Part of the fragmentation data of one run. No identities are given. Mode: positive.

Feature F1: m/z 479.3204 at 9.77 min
87.0450;4
98.9843;34
124.9393;3
162.1342;5
260.0002;3
311.1351;8
335.2885;3
340.2798;3
421.8390;3
425.2621;5
436.3100;4
451.1228;3
459.2826;3
479.3254;100

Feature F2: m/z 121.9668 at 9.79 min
81.0719;2
103.9351;1
103.9560;2
121.9655;100

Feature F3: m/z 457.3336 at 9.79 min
205.1284;7
311.8210;10
312.3628;7
412.2812;16
436.4211;5
454.3561;6
454.5093;6
455.1612;5
455.3413;11
457.3384;100

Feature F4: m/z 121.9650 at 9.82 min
121.9658;100
122.0778;4
122.0963;16

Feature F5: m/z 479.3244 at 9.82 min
98.9847;32
103.0830;4
124.9386;17
237.0663;4
268.1772;4
297.1455;5
311.1374;6
359.2566;4
361.2845;4
406.3394;6
420.2333;4
435.3480;4
456.9976;6
479.3245;100

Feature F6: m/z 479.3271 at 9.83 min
98.9834;17
110.1057;5
124.9381;5
197.0713;4
198.1539;5
236.2657;7
258.2068;4
267.1705;4
283.1711;4
285.1735;4
414.1436;5
458.4346;4
477.3016;5
479.3238;100

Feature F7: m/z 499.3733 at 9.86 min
117.0933;5
121.1032;5
133.0236;9
140.0717;6
158.9582;6
167.0849;5
440.9304;5
452.9297;7
457.3467;14
458.3508;11
497.0844;8
497.2513;5
497.3331;8
499.3713;100

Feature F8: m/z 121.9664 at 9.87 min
83.0611;2
90.9327;2
95.0620;2
121.9657;100

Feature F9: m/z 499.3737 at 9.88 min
84.0458;2
133.0243;19
165.0094;3
203.1266;5
245.2320;3
411.3212;3
412.3375;2
457.3355;9
458.3470;3
462.9537;3
481.3009;2
495.5473;3
497.2329;2
499.3710;100

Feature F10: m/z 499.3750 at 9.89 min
98.9876;2
104.9908;2
133.0238;22
136.0923;2
174.1305;2
198.0919;2
245.2312;2
391.3188;2
412.3167;2
457.3329;5
467.0486;2
496.3269;4
497.1927;3
499.3744;100

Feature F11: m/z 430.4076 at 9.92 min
82.0741;8
98.9847;6
165.0911;12
167.7910;6
177.1068;7
191.0203;6
291.2556;8
293.2808;7
296.9828;6
343.3358;8
415.2730;10
424.6972;7
428.3151;11
430.4064;100

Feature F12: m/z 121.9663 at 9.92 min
121.9428;3
121.9655;100
122.0724;6
122.0949;3

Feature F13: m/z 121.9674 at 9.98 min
103.9558;3
108.0687;3
121.9659;100

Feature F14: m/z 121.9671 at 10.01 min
121.0765;3
121.9655;100
122.0949;7

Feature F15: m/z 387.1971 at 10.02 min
168.0352;6
200.0634;11
223.0809;7
245.1395;8
283.1523;19
300.9581;6
341.1951;8
349.6584;13
356.2963;5
372.3452;9
385.2556;58
385.2893;38
387.1959;100

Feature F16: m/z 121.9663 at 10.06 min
98.9457;2
121.9657;100

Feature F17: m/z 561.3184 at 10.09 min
124.0893;10
140.0678;5
173.1522;5
175.1334;5
310.3088;9
437.2137;5
479.3283;5
508.8473;5
515.3101;7
519.2547;7
558.5090;4
559.3816;79
559.5178;17
561.3207;100

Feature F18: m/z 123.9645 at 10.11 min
83.0606;19
107.0428;6
123.9638;100

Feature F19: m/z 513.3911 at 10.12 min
86.0966;12
133.0314;12
147.0365;19
157.1271;18
162.1108;17
165.0472;14
238.9483;17
261.8882;12
370.2664;18
443.0872;12
457.3410;12
511.2470;20
511.3150;16
513.3904;100

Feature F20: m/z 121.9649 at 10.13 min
108.9498;2
121.9665;100

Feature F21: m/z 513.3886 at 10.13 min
147.0384;100
231.1136;14
254.2437;19
257.9949;16
271.2383;18
283.2693;15
382.3110;14
411.2652;16
443.1504;18
455.0032;20
495.4027;22
510.3152;23
510.5489;14
513.3856;54

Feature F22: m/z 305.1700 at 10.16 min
168.0419;43
170.9684;45
182.0589;47
183.0390;49
190.0230;94
212.2363;92
282.0486;60
303.1386;100

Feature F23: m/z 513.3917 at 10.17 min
104.9926;13
124.1136;23
133.0246;21
157.1286;19
207.1780;20
280.8229;19
283.1656;19
299.0184;13
309.1252;15
424.9562;14
469.3230;14
473.2855;14
510.4009;13
513.3851;100

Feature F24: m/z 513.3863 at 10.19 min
82.9429;11
133.0238;24
141.1655;12
244.1290;10
256.2667;10
344.9418;16
407.1783;13
465.3782;11
469.3147;13
510.3980;10
511.0222;9
511.3197;23
511.5134;13
513.3898;100

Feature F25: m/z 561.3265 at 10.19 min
124.0766;6
135.1148;7
151.0096;7
154.0512;6
267.2630;6
271.1593;8
394.9560;6
515.2391;6
516.3215;8
517.3166;9
559.2660;7
559.3796;83
559.5189;32
561.3215;100

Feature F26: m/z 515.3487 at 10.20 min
133.0224;95
140.0696;22
216.9179;18
241.1210;24
256.3008;33
354.8172;20
378.3199;19
457.3486;37
467.5623;16
468.7715;20
489.7958;15
513.3881;100
513.5151;16

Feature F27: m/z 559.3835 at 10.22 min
87.0434;7
117.0690;11
124.0845;17
159.1161;8
184.8917;7
216.9240;7
427.2845;7
480.9899;7
510.9349;8
515.3129;13
556.3718;7
557.3636;14
557.4433;12
559.3896;100

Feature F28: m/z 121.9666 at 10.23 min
103.9512;2
120.0014;2
121.9663;100

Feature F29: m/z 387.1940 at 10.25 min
77.0054;6
153.0505;6
302.0323;6
304.9745;5
316.9835;7
318.9947;6
341.1911;12
372.2384;5
384.2371;5
385.1688;10
385.2527;28
385.2954;7
385.3814;6
387.1973;100

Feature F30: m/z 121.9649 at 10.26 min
103.9645;1
119.1015;2
121.9656;100

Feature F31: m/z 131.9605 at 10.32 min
86.0979;27
101.0124;8
121.9653;100
131.9620;17

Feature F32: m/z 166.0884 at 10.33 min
83.0632;9
84.0462;6
123.0921;7
124.0866;100
125.0797;18
135.0524;6
148.0869;22
149.0901;9
151.0081;8

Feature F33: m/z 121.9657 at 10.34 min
83.0542;1
121.9661;100

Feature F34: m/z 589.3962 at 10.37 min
81.0324;8
188.1514;8
214.1566;8
282.2807;10
310.3108;8
333.0042;10
333.3117;8
523.9758;11
531.3369;8
558.0428;17
584.8340;8
587.0499;8
587.5531;100
589.4009;70

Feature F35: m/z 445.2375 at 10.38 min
105.0054;11
107.9691;11
284.2665;14
299.1435;10
324.9413;9
335.2945;12
398.0186;12
399.2350;36
400.2560;9
401.4006;16
442.3513;8
443.3040;35
443.3320;57
445.2413;100

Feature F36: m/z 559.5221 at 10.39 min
124.0863;5
168.0432;8
226.9572;7
284.0920;6
341.2672;5
457.2862;11
515.3023;11
515.3468;7
516.3101;5
520.0302;5
557.3647;5
557.4001;8
557.4361;10
559.5184;100

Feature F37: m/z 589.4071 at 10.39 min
80.9473;10
137.0154;7
156.0418;7
190.0226;7
243.1824;9
252.1895;12
330.9688;9
373.2504;8
475.9971;8
570.9957;7
587.2571;7
587.4089;12
587.5483;100
589.4091;99

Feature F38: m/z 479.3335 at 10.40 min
98.9843;11
124.9356;9
142.9491;7
311.1288;10
347.1134;5
359.8698;6
415.0185;5
421.1856;5
436.9809;5
438.2400;5
459.2800;5
459.9884;4
476.2984;5
479.3273;100

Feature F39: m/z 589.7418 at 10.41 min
81.0271;10
185.1321;19
272.1944;6
347.2927;7
383.0648;7
399.7761;6
418.9302;7
516.4089;6
524.3604;6
587.1689;7
587.4369;9
587.4793;7
587.5490;100
589.7431;49

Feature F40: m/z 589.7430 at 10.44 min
117.0928;11
185.1356;8
258.0131;7
389.3328;6
401.1393;9
419.1231;6
427.2965;8
484.5695;8
534.3408;6
550.9850;8
586.3698;6
587.4030;13
587.5486;55
589.7393;100

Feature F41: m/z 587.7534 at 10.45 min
90.9757;64
124.0838;64
185.1436;64
197.1125;67
214.1602;100
269.9363;60
272.1973;90
301.2235;67
330.2354;79
476.0052;86
527.4047;64
531.3826;64
552.5049;64
585.4283;88

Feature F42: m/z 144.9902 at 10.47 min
121.9659;100
122.9679;2
123.9644;1
131.9613;14

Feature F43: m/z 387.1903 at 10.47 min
90.9754;25
168.0409;28
195.1228;39
319.0051;24
341.1902;41
345.0184;37
345.1517;38
385.1591;37
385.2052;23
385.2566;100
385.2886;45

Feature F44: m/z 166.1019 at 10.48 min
83.0616;6
84.0432;11
85.0418;12
124.0870;100
125.0698;4
125.0902;11
148.0809;4

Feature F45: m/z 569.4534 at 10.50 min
101.0705;8
115.0664;8
168.0395;8
173.1534;8
188.1587;7
236.9931;6
252.2654;6
431.1533;10
551.0203;7
559.2985;8
566.3011;7
566.3996;7
566.5715;14
569.4520;100

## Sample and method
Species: Homo sapiens
Instrument: maXis
Preparation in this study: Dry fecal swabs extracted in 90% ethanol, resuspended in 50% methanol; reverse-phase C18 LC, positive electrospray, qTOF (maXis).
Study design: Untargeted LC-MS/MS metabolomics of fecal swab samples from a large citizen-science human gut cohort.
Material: feces
Extract: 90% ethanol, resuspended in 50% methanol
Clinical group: unhealthy (not otherwise specified)
Dataset: AmericanGut3K dataset
Repository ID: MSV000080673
